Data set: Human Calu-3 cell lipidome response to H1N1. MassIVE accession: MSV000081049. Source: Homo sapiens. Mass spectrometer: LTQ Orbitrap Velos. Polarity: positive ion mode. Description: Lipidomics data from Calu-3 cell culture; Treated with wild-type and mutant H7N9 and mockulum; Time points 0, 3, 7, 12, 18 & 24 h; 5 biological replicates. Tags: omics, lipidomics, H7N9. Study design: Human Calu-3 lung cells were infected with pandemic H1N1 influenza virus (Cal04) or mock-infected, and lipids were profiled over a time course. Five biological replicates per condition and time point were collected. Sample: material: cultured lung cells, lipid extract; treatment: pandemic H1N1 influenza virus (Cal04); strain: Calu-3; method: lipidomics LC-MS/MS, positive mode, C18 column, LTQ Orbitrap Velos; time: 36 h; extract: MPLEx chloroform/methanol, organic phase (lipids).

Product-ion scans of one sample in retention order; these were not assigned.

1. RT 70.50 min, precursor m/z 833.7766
577.580 999
551.613 356
816.118 109
605.660 84
579.740 48
581.471 45
565.592 40
624.656 35
578.483 31
549.563 31
817.100 30
169.176 29
651.609 28
647.422 25
591.654 24
800.801 22
640.515 22
707.755 21

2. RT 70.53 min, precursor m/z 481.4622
281.296 999
141.122 582
183.231 507
309.280 502
155.166 468
225.256 427
263.328 406
113.149 397
241.226 265
310.386 208
111.139 160
213.217 150
435.372 146
197.167 142
211.235 138
291.352 134
297.341 129
463.406 123
173.162 108
123.097 88
308.307 76
156.186 69
440.206 61
124.119 58
153.127 55
438.200 53
325.230 50
423.302 45

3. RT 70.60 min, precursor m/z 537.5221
281.229 999
253.159 360
239.055 348
157.142 302
263.285 225
520.346 222
136.074 187
226.205 167
155.109 132
279.137 121
309.261 101
235.163 92
297.260 67

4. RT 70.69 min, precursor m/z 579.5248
266.249 999
265.220 935
239.230 538
240.197 491
267.230 404
322.277 253
248.228 235
247.261 228
505.537 222
314.279 215
323.332 161
241.300 156
321.354 147
313.280 132
135.064 111
315.319 108
221.255 97
249.211 91
151.170 84
137.173 78
149.058 75
165.192 75
152.050 61
222.282 56
136.055 53
123.156 51
121.105 50
124.070 49

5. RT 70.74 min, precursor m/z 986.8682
578.534 999
604.700 579
986.855 500
577.524 443
968.943 279
926.611 271
579.841 195
970.126 107
603.591 94
967.863 91
579.186 87
688.461 81
775.664 71
686.765 65
721.277 58
628.470 53
748.876 47
702.760 46
549.626 45
899.712 44
704.028 44
722.825 44
266.320 43
646.755 42
580.526 38
605.680 35
662.601 35
845.412 34

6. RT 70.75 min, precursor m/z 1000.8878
923.061 999
564.547 986
983.014 921
667.697 715
982.006 639
579.556 385
672.561 378
794.543 324
501.384 315
915.332 310
939.571 307
943.068 305
381.375 254
902.139 169
784.806 156
744.561 127

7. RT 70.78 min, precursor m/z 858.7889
603.584 999
577.571 272
841.813 228
529.662 80
604.602 65
575.506 60
605.646 60
313.277 42
631.560 38
547.434 37
549.387 30

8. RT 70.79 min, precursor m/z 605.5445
265.231 999
266.243 781
267.212 308
321.249 268
531.498 241
322.259 236
293.266 218
247.242 193
248.211 164
340.360 146
530.554 137
341.304 123
339.347 112
349.357 95
135.027 86
149.158 83
249.300 75
323.355 71
239.236 62
549.658 56
151.181 54
137.149 52
136.099 50
163.138 44
165.122 39
177.092 36
164.061 36
275.311 34

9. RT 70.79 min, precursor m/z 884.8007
184.073 999
185.077 118
579.525 31
600.507 30
186.077 25
601.500 23
602.512 22
125.000 22

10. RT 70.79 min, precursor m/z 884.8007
603.689 999
867.876 682
629.732 581
601.558 468
573.598 308
657.830 286
529.667 242
555.537 212
313.143 198
604.443 174
783.907 171
631.744 165
656.498 150
537.727 137
569.625 130
561.554 129
675.615 109
598.652 109
495.443 108
521.723 97
339.229 97
411.401 96
599.774 77
543.477 77
628.750 77
528.365 73
662.214 67
547.824 64

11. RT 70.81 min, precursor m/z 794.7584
776.892 999
670.716 481
184.076 410
465.278 371
767.982 350
682.855 339
654.749 285
739.630 229
447.356 198
606.502 196
549.395 174
713.925 162
431.788 146
564.546 95

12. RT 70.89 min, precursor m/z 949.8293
667.372 999
580.714 534
680.874 462
617.752 380
639.923 380
287.307 290
614.679 277
603.878 224
305.153 205
639.305 200
693.415 194
880.439 182
921.844 178
669.572 160
938.311 150
578.418 131
596.520 119
756.728 113
932.413 109
903.813 106
665.873 64
594.950 53
626.807 49
407.482 44

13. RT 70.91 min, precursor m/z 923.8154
905.979 999
641.568 918
639.605 523
591.703 461
667.705 459
655.549 410
613.553 336
666.770 293
585.450 292
638.506 282
867.881 277
580.449 256
621.772 229
615.736 219
888.887 208
595.209 190
671.141 181
269.098 176
247.118 167
850.049 157
587.523 148
301.213 142
634.901 136
431.439 133
543.861 132
287.135 131
620.781 130
633.620 121

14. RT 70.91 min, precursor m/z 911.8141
629.562 999
893.828 425
601.539 318
627.595 180
655.621 170
555.685 115
573.661 105
630.818 46
603.621 45
339.321 43
894.808 40
631.614 40
657.709 39
527.557 34
599.576 33
645.633 31
799.817 29
545.495 28
647.752 26
813.950 23
571.620 21
559.605 21
643.661 20

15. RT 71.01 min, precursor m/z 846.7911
184.151 999
829.976 881
663.525 613
749.571 526
808.046 521
818.307 504
549.483 502
770.908 473
617.654 453
812.063 403
649.650 380
591.185 291
786.931 282
600.740 272
590.548 270
264.249 261
501.378 241
789.799 237
633.248 221
594.234 195
743.783 194
537.416 194
341.896 102
372.655 100

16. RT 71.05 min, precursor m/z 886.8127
868.863 999
602.581 895
630.633 640
601.635 455
604.699 418
603.646 277
629.575 187
606.583 122
528.532 113
556.542 88
555.657 88
583.652 83
341.401 81
632.514 80
527.555 74
605.501 74
744.690 63
631.604 62
580.567 54
617.642 52
289.333 49
472.457 49
648.648 49
628.768 49
546.567 47
537.635 42
551.500 42
507.413 41

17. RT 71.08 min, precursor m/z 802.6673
184.016 999
443.651 571
767.043 392
377.367 370
770.114 368
775.614 241
266.750 222
721.403 199
178.206 194
342.144 116

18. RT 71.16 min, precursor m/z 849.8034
607.449 999
550.564 820
576.594 633
604.720 477
575.796 391
464.741 359
751.576 346
620.584 339
437.717 336
533.594 281
509.325 280
549.494 277
656.136 272
552.876 259
725.218 240
809.002 231
577.492 218
578.648 217
566.674 191
565.958 175
593.612 151
794.241 136
476.221 130
653.546 127
807.240 103
182.924 88

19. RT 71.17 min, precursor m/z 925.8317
643.615 999
869.892 862
601.656 715
564.379 641
908.885 640
580.565 577
626.273 558
863.786 550
391.251 542
908.065 541
513.359 366
555.754 352
671.703 348
673.434 347
882.714 342
620.625 333
629.647 323
793.818 279
803.102 236
685.778 197
796.606 197
557.753 170

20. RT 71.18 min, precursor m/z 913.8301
896.904 999
563.661 308
895.842 264
537.530 200
565.617 193
631.738 188
535.529 174
853.701 142
895.087 123
628.758 118
592.714 109
509.681 100
564.621 96
657.575 90
643.668 87
854.495 80
344.377 80
581.627 80
566.701 77
629.829 71
821.758 66
591.643 65
580.687 61
655.516 60
297.323 53
878.125 52
258.175 51
826.039 45

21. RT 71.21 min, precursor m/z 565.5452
253.315 999
309.358 630
291.255 412
290.279 387
283.354 305
122.092 223
222.057 210
226.200 208
225.279 202
135.059 192
220.272 158
138.184 148
280.208 145
247.252 143
169.204 125
137.049 122
546.223 111
197.216 107
265.278 105
367.251 103
156.172 98
121.118 84
261.201 79
237.255 77
243.261 73
165.163 73
124.109 69
113.138 67

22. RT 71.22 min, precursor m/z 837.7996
820.933 999
564.637 856
552.687 809
778.699 658
566.709 555
563.715 550
537.597 473
819.751 356
578.675 314
551.728 265
538.492 246
577.701 221
565.806 212
581.652 180
536.684 144
550.593 123
709.199 119
591.374 114
555.451 112
525.802 109
535.602 99
828.141 96
781.024 92
575.780 91
540.781 90
477.544 89
597.603 89
609.702 84

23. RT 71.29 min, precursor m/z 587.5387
307.254 999
289.284 625
569.593 490
529.552 443
305.322 226
149.171 211
527.532 206
319.224 195
321.375 184
177.151 182
245.230 181
531.570 160
389.334 151
333.326 145
205.177 135
163.105 121
433.440 105
263.255 104
137.121 101
419.405 100
287.332 92
503.505 89
551.493 84
447.493 83
461.513 82
347.394 82
291.263 82
308.314 81

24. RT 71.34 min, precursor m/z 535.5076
281.208 999
307.380 547
169.175 404
155.114 309
289.283 305
127.149 295
519.136 286
263.296 283
295.300 279
299.346 213
135.057 202
191.172 187
163.143 175
193.176 169
281.859 158
255.163 144
249.101 133
205.104 127
177.209 116
293.321 112
221.278 92
517.762 87
223.194 76
181.133 75
149.083 63
113.109 63
137.045 60
503.438 59

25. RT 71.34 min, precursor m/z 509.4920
281.206 999
491.141 353
269.266 345
155.196 342
263.325 306
225.207 256
253.258 225
451.100 210
127.165 204
309.334 192
183.170 183
113.041 180
141.011 154
211.227 137
99.122 61
109.131 61
467.424 57
242.081 45
123.056 44
241.122 43
193.177 38
450.103 34
179.137 34
315.142 31
229.286 22
359.705 22

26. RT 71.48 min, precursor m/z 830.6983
795.690 999
183.937 257
818.666 77
469.979 73

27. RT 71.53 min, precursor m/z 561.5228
307.263 999
281.311 812
319.315 509
245.085 342
129.056 247
544.596 235
221.282 217
305.298 215
289.289 170
287.308 160
380.262 154
121.080 153
301.022 137
487.698 130
237.275 129
137.047 119
116.032 115
177.120 98
233.244 97
161.128 94
147.079 89
151.115 85
231.221 84
139.106 82
163.103 67
433.473 58
324.245 29

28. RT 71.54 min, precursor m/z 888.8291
604.646 999
632.685 838
606.730 578
631.626 348
603.655 290
870.777 261
888.833 253
605.678 199
530.715 82
558.725 80
576.688 77
660.671 65
539.930 60
676.673 57
788.868 57
608.549 55
575.730 55
505.772 53
872.084 48
882.336 40
578.619 40
434.511 39
418.725 38
786.725 36
349.330 35
341.348 35
367.362 31
547.656 29

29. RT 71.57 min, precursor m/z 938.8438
921.870 999
592.696 313
593.708 303
589.495 138
591.581 125
639.662 105
654.778 103
652.578 86
653.679 85
655.696 70
638.674 61
627.750 44
681.808 36
601.596 29
628.601 29
590.179 28
680.813 27
656.654 27
651.756 25
626.847 24
657.912 22

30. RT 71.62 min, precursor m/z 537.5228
281.238 999
225.193 336
520.071 296
297.215 289
239.292 280
263.242 279
141.100 266
169.198 205
127.109 127
504.229 111
99.020 102
137.122 86
113.138 84
253.178 71
221.181 59
291.343 51
399.439 44
443.402 43
165.169 39
280.137 37
295.352 36
179.115 35
281.899 35
224.175 34
151.074 29
369.731 29
229.248 28
257.311 28

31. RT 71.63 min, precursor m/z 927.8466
910.038 999
552.364 899
909.436 733
643.599 558
630.615 466
645.690 452
267.158 413
892.215 369
567.521 292
563.465 289
603.648 284
679.452 240
593.595 225
549.426 208
885.684 169
803.172 146
737.941 140
693.850 101
657.485 78

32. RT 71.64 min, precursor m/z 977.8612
917.677 999
959.139 620
575.810 378
721.685 318
720.515 317
836.919 284
934.596 258
490.692 243
693.810 241
918.774 230
441.040 227
866.126 225
305.019 214
565.674 207
685.704 207
696.491 203
672.941 202
691.349 177
941.380 176
346.337 173
674.768 167
574.438 160
828.518 152
671.563 143
694.609 142
753.793 141
960.006 139
932.188 128

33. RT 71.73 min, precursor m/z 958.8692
941.883 999
657.629 257
659.623 198
656.607 175
661.700 135
631.665 135
658.611 134
685.718 107
630.653 102
635.600 101
923.919 101
633.655 93
941.006 84
602.658 81
607.726 80
632.676 79
603.659 76
660.642 73
606.581 72
684.784 68
605.555 66
634.570 65
629.605 59
604.745 56
578.524 51
601.640 45
663.726 41
662.829 37

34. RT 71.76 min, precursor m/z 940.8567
923.885 999
923.164 145
592.708 105
593.703 99
655.617 94
613.619 77
880.709 74
591.620 72
641.590 67
656.687 59
921.968 47
683.730 44
640.590 37
657.647 34
628.812 29
612.596 28
590.630 28
589.572 28
565.588 25
654.680 24
659.611 24
639.700 22
878.216 22

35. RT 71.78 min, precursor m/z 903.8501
604.586 999
603.696 556
886.948 425
606.681 167
602.657 160
579.405 120
885.569 115
632.676 105
575.682 90
601.647 90
619.676 86
861.864 78
631.829 76
845.595 65
605.705 62
647.611 59
552.663 59
648.736 51
577.811 29
843.834 27
809.374 25
869.054 24
621.422 22
580.798 22
562.565 20

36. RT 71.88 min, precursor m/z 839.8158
822.545 999
566.560 609
780.821 380
411.227 303
823.566 274
634.613 271
774.655 266
541.540 261
539.553 254
515.171 243
565.645 236
559.542 204
813.656 151
562.400 141
582.883 131
593.636 131
792.657 126
786.006 124
698.209 122
487.361 112
578.559 104
540.733 101
419.513 94
635.657 91
579.533 88
779.756 84
450.470 84
564.729 75

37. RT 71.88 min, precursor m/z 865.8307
848.830 999
566.624 755
565.672 586
564.600 471
592.550 462
583.587 373
591.471 325
563.627 321
569.009 306
538.687 225
551.749 192
590.657 156
578.596 153
580.524 134
577.523 130
313.339 130
480.526 129
680.527 118
624.451 115
462.485 115
647.584 115
586.972 109
534.101 106
257.250 90
714.442 87
606.691 86
193.054 85
603.524 85

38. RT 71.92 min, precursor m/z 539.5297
281.285 999
282.278 934
299.349 689
298.238 467
263.239 461
226.256 456
225.044 412
258.248 376
264.054 359
311.232 321
141.106 293
283.312 269
271.320 239
157.160 184
291.262 169
259.263 167
209.263 160
521.503 150
128.120 133
97.121 117
257.258 114
493.407 106
265.047 99
296.367 94
510.831 90
127.116 64
241.300 61
338.910 59

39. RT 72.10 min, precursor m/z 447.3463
289.023 999
307.233 407
306.262 132
193.024 121
335.384 108
324.883 99
345.344 95
432.006 90
99.104 69
419.439 66
165.108 55
430.208 51
141.142 44
286.871 43
401.269 31
206.049 29

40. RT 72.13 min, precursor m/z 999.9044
982.867 999
962.170 989
964.769 551
551.532 534
715.752 516
981.952 412
819.595 381
669.713 380
710.850 379
578.613 378
963.989 377
955.046 367
939.547 324
648.583 319
689.671 299
420.401 288
421.114 269
981.169 266
984.069 247
938.845 240
799.289 211
330.126 211
619.593 181
972.094 160
658.664 159
916.505 150
407.412 139
942.800 115

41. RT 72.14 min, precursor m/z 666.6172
650.258 999
648.600 988
608.295 884
166.084 822
554.532 763
392.221 690
298.182 673
660.207 533
639.474 490
453.263 464
243.011 308
282.312 287
157.899 259
147.020 251

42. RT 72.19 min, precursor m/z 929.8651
889.350 999
870.141 971
551.543 962
911.008 789
912.033 669
310.158 568
690.886 543
638.871 516
549.513 492
602.872 489
913.050 483
452.427 392
675.882 385
465.516 384
441.310 382
673.704 343
339.183 308
591.650 279
749.607 272
253.139 248

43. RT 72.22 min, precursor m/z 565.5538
309.375 999
253.317 763
169.191 544
297.288 397
155.168 370
291.321 321
183.183 321
197.245 247
239.195 211
211.204 205
127.151 201
257.323 178
165.152 145
547.654 136
137.126 109
142.134 108
325.350 107
179.127 97
548.360 90
263.301 73
324.390 73
123.129 72
207.197 67
313.310 65
251.254 62
507.386 60
290.313 56
240.857 54

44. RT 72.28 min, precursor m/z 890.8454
873.811 999
616.704 704
313.387 521
832.974 505
634.851 471
735.592 470
872.105 454
272.804 449
577.632 333
831.864 323
853.956 277
761.069 254
471.446 91
792.565 74

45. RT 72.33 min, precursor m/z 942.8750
925.835 999
592.606 132
593.672 91
643.712 66
655.573 54
657.596 43
686.774 39
615.694 33
642.712 30
926.872 26
660.634 26
631.557 26
659.736 25
685.735 23
640.731 22
641.666 22

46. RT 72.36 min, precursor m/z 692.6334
184.073 999
218.834 28
336.660 27
377.011 25
125.000 24
109.115 21
177.995 20

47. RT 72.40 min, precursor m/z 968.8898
184.073 999
95.085 966
97.100 588
109.101 477
712.630 408
540.931 388
870.886 370
474.324 356
727.380 353
817.694 339
210.791 331
457.372 323
894.599 312
607.523 305
103.136 304
881.482 286

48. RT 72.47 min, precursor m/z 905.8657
606.566 999
888.987 731
649.601 624
625.480 585
779.893 549
845.838 524
846.725 339
631.703 333
511.622 273
461.124 260

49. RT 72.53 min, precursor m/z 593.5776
310.351 999
254.306 646
309.373 621
281.253 530
307.382 408
292.315 387
291.266 371
282.333 344
193.167 344
335.389 344
266.247 342
142.123 312
156.137 306
164.133 304
311.309 302
253.262 287
184.191 284
192.205 266
264.253 261
290.250 260
289.205 218
140.173 209
324.283 207
225.144 203
187.138 187
551.881 187
351.385 184
197.226 181

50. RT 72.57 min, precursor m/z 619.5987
363.371 999
281.211 453
309.318 383
207.199 303
307.372 303
276.322 279
291.364 244
165.114 211
337.413 183
177.173 167
149.158 167
308.309 162
135.122 155
139.122 154
205.179 142
376.436 124
151.078 116
303.307 109
155.184 107
564.398 103
141.184 101
379.290 99
353.338 92
222.149 86
220.175 84
319.373 81
290.134 71
235.298 71

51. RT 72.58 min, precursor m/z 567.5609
310.341 999
183.202 931
170.172 601
308.746 594
292.271 506
281.240 467
240.113 458
153.184 403
169.141 369
298.275 356
198.127 350
155.112 306
309.371 290
127.092 255
325.310 214
549.166 196
211.105 185
293.362 178
226.283 147
283.247 136
299.038 121
142.106 104
257.167 103
259.093 103
239.292 98
151.183 93
297.102 92
282.284 90
